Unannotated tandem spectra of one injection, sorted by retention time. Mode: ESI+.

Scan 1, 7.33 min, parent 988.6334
123.039: 12
123.082: 5
137.055: 7
181.081: 11
183.058: 6
193.085: 6
195.099: 14
209.079: 6
237.111: 7
239.122: 6
279.150: 5
281.135: 5
499.238: 6
553.263: 7
932.569: 11
933.568: 8
986.618: 96
988.633: 999

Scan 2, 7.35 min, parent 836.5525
123.041: 66
181.083: 37
209.080: 42
237.111: 40
255.120: 49
267.121: 43
295.151: 36
484.271: 60
512.262: 59
530.280: 38
586.335: 81
614.324: 40
660.412: 68
688.405: 191
689.414: 81
734.486: 82
735.490: 49
836.550: 999

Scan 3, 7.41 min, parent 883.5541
329.103: 8
357.169: 5
385.166: 13
403.175: 9
413.158: 7
431.172: 8
431.243: 6
459.238: 18
487.233: 8
533.310: 7
561.308: 11
635.381: 7
827.490: 20
828.490: 12
881.536: 14
883.554: 999

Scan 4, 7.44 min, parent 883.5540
827.488: 27
828.490: 13
881.540: 24
883.554: 999

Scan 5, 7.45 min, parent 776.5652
122.094: 15
123.042: 14
181.084: 16
197.080: 16
209.076: 15
209.116: 11
221.114: 15
239.086: 16
255.120: 16
295.156: 10
323.151: 11
329.155: 12
387.193: 11
401.215: 11
403.198: 15
411.205: 10
467.260: 11
776.565: 999

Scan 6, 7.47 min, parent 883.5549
97.066: 11
123.038: 13
181.081: 22
183.064: 13
195.100: 16
197.078: 12
223.096: 11
235.130: 12
293.135: 11
295.154: 13
329.158: 12
403.192: 12
455.232: 12
553.383: 15
827.497: 19
828.488: 12
881.539: 49
883.555: 999

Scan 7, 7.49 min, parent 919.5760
279.155: 5
863.515: 21
864.517: 12
916.616: 6
919.576: 999

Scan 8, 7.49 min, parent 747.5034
123.041: 12
137.057: 12
138.063: 8
179.065: 9
181.082: 16
183.063: 8
193.083: 9
195.100: 13
197.077: 8
251.127: 8
255.120: 15
295.153: 10
329.157: 15
385.184: 14
691.439: 28
692.444: 8
745.488: 130
747.502: 999

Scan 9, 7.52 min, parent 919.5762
123.041: 6
279.157: 5
863.511: 26
864.515: 13
916.610: 10
917.609: 6
919.576: 999

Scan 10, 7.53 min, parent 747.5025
123.041: 20
137.056: 13
181.083: 9
195.103: 9
197.078: 12
209.079: 13
237.110: 10
255.122: 18
329.157: 9
369.186: 9
385.188: 11
387.199: 18
443.227: 9
688.510: 14
691.438: 25
692.437: 10
745.486: 122
747.502: 999

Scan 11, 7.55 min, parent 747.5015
122.095: 12
123.041: 16
137.057: 14
181.083: 9
193.083: 6
195.097: 7
197.079: 9
255.120: 13
313.159: 7
329.157: 12
385.187: 10
387.197: 8
617.364: 6
691.440: 29
692.443: 10
693.457: 15
745.486: 74
747.502: 999

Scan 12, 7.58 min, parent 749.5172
691.438: 17
693.454: 31
746.493: 24
747.502: 490
749.517: 999

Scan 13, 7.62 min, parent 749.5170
122.096: 10
181.084: 12
193.085: 15
197.080: 13
205.087: 10
237.110: 13
251.092: 42
255.119: 15
329.154: 13
385.184: 10
387.201: 12
687.478: 17
691.441: 9
693.454: 37
694.456: 18
747.501: 312
749.517: 999

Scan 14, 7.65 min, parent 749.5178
123.041: 23
137.057: 19
181.082: 15
197.079: 18
205.087: 14
233.081: 16
251.090: 41
252.093: 16
255.120: 15
269.102: 32
385.183: 14
387.197: 16
575.357: 16
687.481: 19
688.514: 13
693.453: 34
747.503: 280
749.517: 999

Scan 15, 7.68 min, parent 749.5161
123.040: 29
181.083: 24
195.099: 24
197.078: 23
205.085: 33
209.077: 33
233.079: 36
237.113: 25
251.090: 112
255.117: 41
269.101: 126
270.104: 26
387.197: 30
687.479: 85
688.487: 45
693.451: 24
747.502: 535
749.518: 999

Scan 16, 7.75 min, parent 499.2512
121.062: 431
122.096: 681
123.041: 999
137.057: 542
179.069: 319
181.082: 914
183.063: 468
193.086: 287
195.098: 434
197.078: 408
209.078: 412
211.096: 299
223.094: 460
235.132: 441
237.110: 904
255.120: 697
295.152: 330
497.234: 353

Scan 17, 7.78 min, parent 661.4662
137.056: 36
179.071: 32
197.077: 46
207.065: 75
225.074: 270
243.083: 31
255.119: 39
329.159: 46
341.158: 35
377.194: 38
489.319: 76
549.340: 85
550.346: 30
601.444: 158
602.450: 35
658.505: 112
659.507: 68
661.466: 999

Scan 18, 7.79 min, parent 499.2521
122.095: 360
123.040: 999
137.057: 396
179.068: 282
179.104: 323
181.083: 590
195.098: 629
197.077: 513
209.080: 293
209.117: 243
223.095: 239
237.110: 459
251.123: 258
253.139: 360
255.120: 533
267.119: 261
295.155: 453
497.234: 244

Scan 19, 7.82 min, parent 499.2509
122.097: 368
123.041: 999
124.046: 341
137.059: 320
165.053: 320
179.068: 291
179.104: 304
181.082: 615
183.062: 355
195.098: 549
197.077: 421
209.076: 324
235.129: 316
237.110: 585
253.103: 473
255.121: 711
283.115: 291
497.243: 314

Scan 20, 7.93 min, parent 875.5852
137.056: 23
181.085: 13
195.099: 20
197.079: 27
209.077: 13
223.092: 13
237.108: 26
267.124: 15
293.138: 15
297.134: 15
325.154: 13
329.158: 13
385.177: 16
399.197: 15
441.212: 13
819.525: 19
873.572: 118
875.585: 999

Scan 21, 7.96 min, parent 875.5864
123.041: 24
137.059: 15
181.083: 50
195.099: 17
197.077: 29
209.079: 31
253.107: 17
255.117: 23
267.119: 17
295.154: 16
325.164: 17
403.192: 20
443.226: 21
499.252: 21
819.524: 15
873.467: 19
873.570: 87
875.586: 999

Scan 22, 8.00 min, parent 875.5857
122.098: 18
123.042: 29
137.060: 25
181.083: 32
197.076: 16
209.116: 22
211.095: 23
223.093: 16
237.109: 27
255.115: 17
291.153: 21
443.230: 23
819.527: 27
821.535: 21
872.632: 17
873.456: 19
873.575: 73
875.586: 999

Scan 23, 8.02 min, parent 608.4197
122.096: 98
123.041: 92
137.055: 66
179.069: 35
181.084: 46
197.075: 32
209.079: 40
237.111: 43
255.120: 33
277.141: 30
295.153: 41
307.153: 38
323.150: 52
337.163: 40
351.178: 37
605.423: 104
606.425: 49
608.420: 999

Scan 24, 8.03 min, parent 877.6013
123.043: 23
137.059: 18
181.084: 17
195.101: 13
197.079: 17
237.109: 14
253.104: 14
255.119: 14
269.137: 18
293.174: 17
295.154: 25
457.204: 13
819.524: 15
821.532: 21
873.565: 14
874.568: 27
875.589: 403
877.603: 999

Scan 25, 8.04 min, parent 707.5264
122.096: 999
123.040: 187
137.058: 189
181.083: 142
197.078: 117
209.076: 141
237.109: 111
251.127: 139
255.120: 303
309.132: 110
325.163: 118
329.158: 149
341.155: 117
367.173: 113
369.189: 104
385.182: 106
387.200: 177
705.367: 96

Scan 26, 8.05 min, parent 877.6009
123.040: 26
137.058: 23
179.068: 13
181.083: 18
195.097: 22
209.079: 22
223.095: 16
237.110: 13
255.119: 27
295.152: 14
385.186: 21
441.209: 13
443.226: 31
821.539: 18
822.549: 13
874.579: 13
875.584: 242
877.602: 999

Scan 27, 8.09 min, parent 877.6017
123.040: 23
179.105: 20
197.077: 18
209.079: 19
251.127: 21
253.104: 18
255.120: 30
267.121: 16
283.113: 17
295.150: 22
337.160: 17
415.194: 18
471.226: 19
473.234: 22
497.248: 17
821.542: 22
875.588: 248
877.603: 999

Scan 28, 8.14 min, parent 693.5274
123.041: 100
137.057: 59
181.081: 48
209.077: 71
251.124: 51
253.143: 52
255.117: 85
267.122: 53
295.151: 57
323.148: 51
329.158: 113
335.183: 49
379.170: 52
381.189: 63
385.182: 67
387.200: 78
411.273: 68
693.528: 999

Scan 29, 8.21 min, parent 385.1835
121.061: 268
123.042: 427
123.079: 69
125.019: 109
137.055: 136
139.072: 114
164.078: 68
165.051: 86
179.104: 129
181.084: 226
183.063: 404
195.100: 195
197.075: 99
221.117: 87
223.093: 96
237.110: 183
255.120: 999
256.124: 129

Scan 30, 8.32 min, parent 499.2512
123.041: 999
137.057: 272
179.068: 310
181.083: 680
183.063: 363
193.083: 258
195.098: 393
209.077: 304
223.095: 388
235.128: 231
237.109: 478
251.127: 310
253.103: 288
255.120: 568
295.152: 382
309.164: 270
369.188: 276
499.248: 317

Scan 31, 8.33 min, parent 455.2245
121.061: 417
122.094: 378
123.041: 999
137.056: 675
165.051: 334
165.087: 343
179.101: 407
181.082: 837
193.082: 472
197.078: 433
209.079: 684
237.110: 343
253.104: 354
255.121: 353
267.119: 405
295.148: 373
453.219: 414
455.226: 537

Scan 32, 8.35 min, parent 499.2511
122.097: 495
123.040: 999
123.080: 366
137.057: 621
165.052: 327
181.083: 789
183.063: 431
195.099: 487
197.078: 549
209.078: 446
235.130: 333
237.110: 494
251.124: 386
253.106: 416
255.120: 555
267.117: 388
293.135: 404
295.152: 429

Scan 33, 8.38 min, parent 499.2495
122.094: 587
123.040: 992
137.056: 587
165.052: 539
179.105: 591
181.083: 999
183.062: 648
193.084: 603
195.098: 741
197.075: 483
209.078: 539
237.109: 825
253.104: 620
255.122: 603
267.120: 457
295.153: 476
309.162: 383
367.173: 465

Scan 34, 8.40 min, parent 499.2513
122.096: 405
123.042: 999
137.056: 888
177.087: 292
179.104: 411
181.083: 551
183.060: 308
195.098: 540
197.079: 475
223.093: 286
237.111: 442
253.106: 479
255.119: 352
267.123: 333
269.134: 290
295.157: 335
309.163: 338
497.270: 354

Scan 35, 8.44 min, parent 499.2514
122.095: 339
123.041: 686
137.058: 508
179.105: 351
181.083: 999
183.062: 452
195.098: 369
197.078: 518
209.079: 329
223.095: 307
235.127: 337
237.108: 638
251.126: 337
255.120: 663
283.115: 308
295.150: 280
309.170: 298
497.267: 360

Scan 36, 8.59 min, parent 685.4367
685.437: 999

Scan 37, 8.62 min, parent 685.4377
685.438: 999

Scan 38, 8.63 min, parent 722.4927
439.205: 50
495.267: 199
496.270: 63
551.330: 234
552.335: 80
607.392: 215
608.396: 87
663.456: 134
664.459: 54
685.437: 999
686.440: 218

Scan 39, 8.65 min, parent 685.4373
685.438: 999

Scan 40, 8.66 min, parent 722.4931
255.121: 31
495.266: 112
551.328: 112
552.333: 51
607.392: 111
608.397: 52
663.451: 45
685.437: 999
686.440: 207

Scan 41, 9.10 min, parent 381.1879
121.063: 434
123.040: 666
177.088: 245
179.068: 432
179.105: 323
181.084: 410
193.083: 539
209.079: 999
221.114: 207
223.093: 505
237.114: 341
251.093: 255
255.121: 278
267.121: 242
321.132: 233
379.173: 462
379.214: 264
381.188: 560

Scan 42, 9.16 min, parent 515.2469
121.061: 294
123.041: 999
137.056: 551
138.064: 264
165.053: 282
179.067: 393
181.084: 594
195.097: 506
197.079: 512
209.078: 585
223.094: 387
237.109: 383
251.126: 301
253.107: 265
255.120: 696
267.121: 508
269.137: 265
513.263: 297

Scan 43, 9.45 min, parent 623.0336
123.040: 39
311.945: 36
323.144: 39
331.957: 70
351.956: 48
393.971: 124
413.978: 120
415.973: 85
455.985: 130
457.982: 45
475.994: 131
477.989: 257
478.988: 39
540.006: 846
541.012: 71
558.014: 290
623.031: 999

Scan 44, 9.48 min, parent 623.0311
125.990: 44
289.943: 44
323.145: 43
331.949: 101
353.952: 48
393.970: 132
395.961: 47
413.973: 109
415.972: 93
455.987: 102
475.993: 135
477.990: 198
478.991: 49
540.007: 829
541.010: 104
558.016: 242
559.019: 41
623.032: 999

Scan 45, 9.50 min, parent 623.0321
269.936: 52
287.946: 39
289.942: 56
291.936: 54
331.952: 64
351.964: 41
373.962: 40
393.966: 151
413.974: 75
415.972: 99
455.988: 175
457.985: 52
475.992: 140
477.989: 304
540.007: 746
541.008: 87
558.015: 282
623.032: 999

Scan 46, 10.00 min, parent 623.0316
289.940: 43
290.927: 46
329.959: 65
331.953: 105
333.949: 57
351.960: 59
353.955: 52
393.971: 221
413.977: 131
415.973: 101
455.986: 130
475.994: 180
477.989: 294
478.989: 45
540.005: 812
541.004: 116
558.017: 259
623.031: 999

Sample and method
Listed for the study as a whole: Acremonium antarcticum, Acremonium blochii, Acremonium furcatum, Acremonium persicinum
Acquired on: impact HD
Preparation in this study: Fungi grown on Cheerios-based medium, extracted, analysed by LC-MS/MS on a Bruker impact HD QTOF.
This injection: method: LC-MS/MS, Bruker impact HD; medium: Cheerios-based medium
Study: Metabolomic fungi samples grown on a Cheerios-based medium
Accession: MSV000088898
